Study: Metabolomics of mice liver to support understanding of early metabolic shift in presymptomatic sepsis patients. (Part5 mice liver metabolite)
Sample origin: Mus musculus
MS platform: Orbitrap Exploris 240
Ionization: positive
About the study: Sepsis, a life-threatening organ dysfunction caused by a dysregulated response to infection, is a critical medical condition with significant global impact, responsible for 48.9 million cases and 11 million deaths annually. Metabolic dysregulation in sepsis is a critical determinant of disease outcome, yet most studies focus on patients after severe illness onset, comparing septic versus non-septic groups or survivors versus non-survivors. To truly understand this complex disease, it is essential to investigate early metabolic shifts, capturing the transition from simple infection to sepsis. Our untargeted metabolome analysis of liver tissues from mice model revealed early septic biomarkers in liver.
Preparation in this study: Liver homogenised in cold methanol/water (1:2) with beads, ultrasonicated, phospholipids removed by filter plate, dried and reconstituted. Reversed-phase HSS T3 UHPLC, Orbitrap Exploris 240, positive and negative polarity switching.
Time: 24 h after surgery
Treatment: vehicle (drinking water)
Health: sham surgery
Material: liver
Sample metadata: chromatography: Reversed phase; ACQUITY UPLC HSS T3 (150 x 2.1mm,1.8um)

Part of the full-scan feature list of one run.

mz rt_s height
624.843 393 2.3e5
195.088 393 2.1e5
213.073 393 1.5e5
418.265 393 1.5e5
682.888 393 1.5e5
253.164 393 1.5e5
87.044 393 1.1e5
683.345 393 9.3e4
510.755 393 9.0e4
782.933 394 3.4e5
478.272 394 2.9e5
488.308 394 2.4e5
485.327 394 2.2e5
647.362 394 1.9e5
285.124 394 1.7e5
553.014 394 1.7e5
504.266 394 1.4e5
253.100 394 1.3e5
251.139 395 9.3e5
304.166 395 6.6e5
781.403 395 4.2e5
223.154 395 2.5e5
438.725 395 1.3e5
415.253 395 8.7e4
243.170 395 8.8e5
282.143 395 4.4e5
875.032 395 4.3e5
329.150 395 3.6e5
729.027 395 3.2e5
260.160 395 2.9e5
647.831 395 1.5e5
318.203 395 9.6e4
598.357 395 9.6e4
327.138 395 9.4e4
472.325 396 4.9e5
874.831 396 4.5e5
267.168 396 4.1e5
729.194 396 4.0e5
86.096 396 3.7e5
874.631 396 3.6e5
875.232 396 3.0e5
846.468 396 2.5e5
729.529 396 2.3e5
372.223 396 2.1e5
558.832 396 2.0e5
383.723 396 1.8e5
874.431 396 1.8e5
692.066 396 1.3e5
604.350 396 1.2e5
728.859 396 1.1e5
733.025 396 8.2e4
177.091 396 7.8e4
274.176 397 9.7e5
336.192 397 5.3e5
607.369 397 4.6e5
296.158 397 4.3e5
490.287 397 4.3e5
358.174 397 4.3e5
796.800 397 3.9e5
797.000 397 3.8e5
797.200 397 3.3e5
574.319 397 3.1e5
256.166 397 3.1e5
797.400 397 2.6e5
636.348 397 2.6e5
368.161 397 2.3e5
225.160 397 2.3e5
524.004 397 1.9e5
511.793 397 1.7e5
742.381 397 1.7e5
302.207 397 1.7e5
497.480 397 1.6e5
807.406 397 1.6e5
796.598 397 1.5e5
797.601 397 1.4e5
807.241 397 1.4e5
692.207 397 1.2e5
828.411 397 1.0e5
742.717 397 9.5e4
413.756 397 6.5e5
331.989 397 4.6e5
254.094 397 3.7e5
637.298 397 3.5e5
171.102 397 2.2e5
858.704 397 1.2e5
373.281 397 1.1e5
858.955 397 9.0e4
233.150 398 9.0e5
449.241 398 7.8e5
449.040 398 7.6e5
449.441 398 5.8e5
566.795 398 4.8e5
255.132 398 3.9e5
566.544 398 3.9e5
401.287 398 3.5e5
449.642 398 3.5e5
574.779 398 3.0e5
574.528 398 2.9e5
568.346 398 2.5e5
187.096 398 2.5e5
